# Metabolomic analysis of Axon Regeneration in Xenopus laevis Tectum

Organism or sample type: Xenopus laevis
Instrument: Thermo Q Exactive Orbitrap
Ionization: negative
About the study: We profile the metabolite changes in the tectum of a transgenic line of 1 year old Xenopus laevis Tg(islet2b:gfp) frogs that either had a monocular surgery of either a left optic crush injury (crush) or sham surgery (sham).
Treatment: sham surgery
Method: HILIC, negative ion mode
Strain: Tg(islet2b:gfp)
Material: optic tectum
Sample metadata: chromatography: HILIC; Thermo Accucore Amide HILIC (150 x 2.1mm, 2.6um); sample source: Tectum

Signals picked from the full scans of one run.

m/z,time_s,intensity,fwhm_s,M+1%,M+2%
125.8982,269,1.4e3,12,-,-
178.0393,271,4.1e3,13,-,-
202.8021,271,1.8e3,12,-,-
154.8977,271,1.7e3,18,-,-
374.9068,271,1.5e3,8,-,-
203.9468,271,1.4e3,14,-,-
223.8492,273,4.7e3,8,-,-
164.9265,273,4.1e3,20,-,-
258.8191,273,2.1e3,18,-,-
267.8482,273,2.1e3,10,-,-
138.8591,273,2.0e3,10,-,-
245.9473,273,1.7e3,10,-,-
190.9279,274,3.9e4,3,-,-
161.8415,274,3.4e4,16,-,-
174.0451,274,3.2e4,13,-,-
180.8990,274,3.0e4,7,-,-
82.9706,274,3.0e4,7,-,-
172.8672,274,2.7e4,4,-,-
134.8639,274,2.6e4,9,-,-
166.8324,274,2.5e4,6,-,-
176.0422,274,2.4e4,13,-,-
180.9724,274,2.2e4,6,-,-
159.8443,274,2.2e4,14,-,-
194.1029,274,2.1e4,13,-,-
209.8334,274,2.0e4,21,-,-
134.8650,274,1.9e4,6,-,-
248.9606,274,1.5e4,8,-,-
219.8551,274,1.4e4,8,-,-
221.8522,274,1.4e4,4,-,-
136.8621,274,1.4e4,13,-,-
187.8604,274,1.1e4,10,-,-
169.8732,274,1.1e4,17,-,-
182.8961,274,1.0e4,8,-,-
174.9554,274,1.0e4,16,-,-
92.0058,274,9.9e3,6,-,-
179.9022,274,9.1e3,9,-,-
189.9310,274,9.1e3,14,-,-
146.9377,274,9.0e3,5,-,-
128.9585,274,8.8e3,15,-,-
171.8703,274,8.1e3,16,-,-
102.9556,274,7.6e3,6,-,-
218.0932,274,7.6e3,16,-,-
316.9482,274,7.6e3,9,-,-
128.8770,274,6.8e3,4,-,-
126.8800,274,6.6e3,18,-,-
136.9088,274,6.6e3,8,-,-
189.8575,274,6.1e3,9,-,-
186.0710,274,5.8e3,14,-,-
136.8609,274,5.3e3,5,-,-
92.9268,274,5.2e3,8,-,-
93.0067,274,4.8e3,4,-,-
174.8642,274,4.4e3,8,-,-
204.9437,274,3.9e3,22,-,-
265.8511,274,3.1e3,19,-,-
217.8653,274,3.0e3,13,-,-
235.9260,274,2.9e3,13,-,-
123.9010,274,2.9e3,18,-,-
181.8992,274,2.6e3,27,-,-
125.8719,274,2.5e3,14,-,-
211.8305,274,2.4e3,19,-,-
194.9148,274,2.3e3,13,-,-
168.8748,274,2.2e3,14,-,-
145.9408,274,2.1e3,16,-,-
138.9059,274,2.1e3,16,-,-
256.0496,274,2.0e3,21,-,-
332.9222,274,2.0e3,23,-,-
429.7855,274,1.9e3,18,-,-
129.9748,274,1.8e3,10,-,-
222.0303,274,1.8e3,7,-,-
249.9420,274,1.8e3,14,-,-
306.9194,274,1.7e3,9,-,-
220.7975,274,1.6e3,17,-,-
178.9037,274,1.6e3,22,-,-
182.8994,274,1.6e3,18,-,-
125.8831,274,1.5e3,17,-,-
384.9357,275,3.4e3,12,-,-
190.9279,276,2.9e4,6,-,-
193.8151,276,1.6e4,3,-,-
135.9119,276,1.7e3,14,-,-
262.9763,276,1.4e3,14,-,-
87.7303,277,1.7e3,27,-,-
162.8418,279,4.8e3,10,-,-
497.7265,279,2.4e3,14,-,-
87.7289,279,1.8e3,18,-,-
87.7321,279,1.7e3,13,-,-
192.9284,282,2.7e3,19,-,-
87.7299,282,2.0e3,6,-,-
789.5820,282,1.4e3,18,-,-
161.8415,283,2.9e4,4,-,-
132.8669,283,2.8e4,4,-,-
257.8193,283,2.8e4,4,-,-
255.8222,283,2.8e4,4,-,-
172.8672,283,1.9e4,9,-,-
180.9724,283,1.7e4,4,-,-
159.8444,283,1.6e4,4,-,-
248.9606,283,1.2e4,4,-,-
194.1029,283,9.8e3,4,-,-
219.8551,283,9.3e3,4,-,-
128.9586,283,9.1e3,4,-,-
184.0740,283,7.2e3,6,-,-
157.8622,283,2.9e3,15,-,-
499.7236,283,2.8e3,14,-,-
87.7299,283,1.8e3,18,-,-
298.7408,283,1.6e3,23,-,-
158.9903,288,1.8e4,4,-,-
102.9556,292,5.7e3,7,-,-
146.9377,292,5.2e3,6,-,-
789.5337,292,1.8e3,5,-,-
190.9279,294,3.6e4,5,-,-
161.8416,294,2.6e4,6,-,-
132.8669,294,2.6e4,6,-,-
257.8193,294,2.4e4,6,-,-
180.9724,294,2.2e4,5,-,-
193.8151,294,2.0e4,6,-,-
92.9268,294,1.9e4,4,-,-
92.0058,294,1.8e4,5,-,-
82.9529,294,1.5e4,4,-,-
219.8551,294,1.4e4,5,-,-
248.9605,294,1.3e4,6,-,-
159.8443,294,1.3e4,6,-,-
105.0182,294,1.1e4,6,-,-
221.8521,294,1.1e4,6,-,-
174.0451,294,1.1e4,4,-,-
94.9239,294,1.1e4,13,-,-
182.8961,294,1.0e4,5,-,-
189.9310,294,9.4e3,4,-,-
259.8164,294,8.5e3,8,-,-
136.8621,294,7.7e3,5,-,-
316.9481,294,7.6e3,4,-,-
196.8109,294,6.9e3,6,-,-
137.0082,294,6.7e3,6,-,-
93.0067,294,6.5e3,7,-,-
194.1029,294,5.9e3,8,-,-
179.9021,294,5.8e3,6,-,-
170.9435,294,5.8e3,6,-,-
104.9527,294,5.6e3,7,-,-
176.0421,294,5.2e3,7,-,-
136.9088,294,4.9e3,6,-,-
248.8871,294,4.6e3,5,-,-
223.8493,294,4.3e3,6,-,-
384.9357,294,4.3e3,5,-,-
174.8643,294,4.2e3,8,-,-
84.9499,294,4.0e3,12,-,-
128.8770,294,3.7e3,7,-,-
184.8859,294,3.4e3,6,-,-
164.9265,294,3.4e3,7,-,-
238.9316,294,3.3e3,6,-,-
196.9465,294,3.2e3,9,-,-
441.6816,294,3.1e3,8,-,-
96.9589,294,3.1e3,9,-,-
168.8748,294,2.9e3,8,-,-
203.7986,294,2.7e3,9,-,-
220.7974,294,2.6e3,8,-,-
306.7726,294,2.4e3,26,-,-
439.6845,294,2.4e3,10,-,-
237.8613,294,2.1e3,8,-,-
443.6786,294,1.8e3,17,-,-
170.8718,294,1.6e3,9,-,-
247.8902,294,1.5e3,25,-,-
789.5175,295,1.6e3,6,-,-
134.8639,297,7.2e3,14,-,-
789.5788,299,2.0e3,6,-,-
87.7314,303,1.6e3,10,-,-
215.8682,305,3.1e3,6,-,-
201.8016,306,3.1e4,6,-,-
190.9279,306,2.9e4,5,-,-
170.8701,306,2.9e4,8,-,-
180.8990,306,2.4e4,4,-,-
172.8672,306,2.0e4,5,-,-
102.9557,306,1.9e4,5,-,-
180.9724,306,1.8e4,15,-,-
255.8222,306,1.8e4,5,-,-
92.9268,306,1.6e4,5,-,-
219.8551,306,1.5e4,6,-,-
193.8151,306,1.5e4,6,-,-
221.8522,306,1.3e4,6,-,-
105.0181,306,9.7e3,4,-,-
82.9529,306,8.3e3,5,-,-
189.9310,306,7.9e3,10,-,-
104.9527,306,6.5e3,4,-,-
223.8493,306,4.7e3,6,-,-
265.8511,306,3.9e3,6,-,-
258.9162,306,3.1e3,14,-,-
174.8643,306,2.9e3,7,-,-
194.1029,306,2.9e3,12,-,-
177.8442,306,2.5e3,7,-,-
238.8582,306,2.4e3,7,-,-
150.8858,306,1.9e3,7,-,-
188.9326,306,1.8e3,16,-,-
152.8828,306,1.7e3,22,-,-
240.8552,306,1.4e3,7,-,-
257.8194,307,1.5e4,5,-,-
182.8961,307,6.5e3,9,-,-
209.0677,307,3.4e3,18,-,-
180.8991,308,1.8e4,6,-,-
162.8345,308,3.6e3,6,-,-
789.5559,308,2.4e3,10,-,-
166.8598,308,2.1e3,6,-,-
87.7291,308,1.8e3,17,-,-
108.9008,311,1.3e4,7,-,-
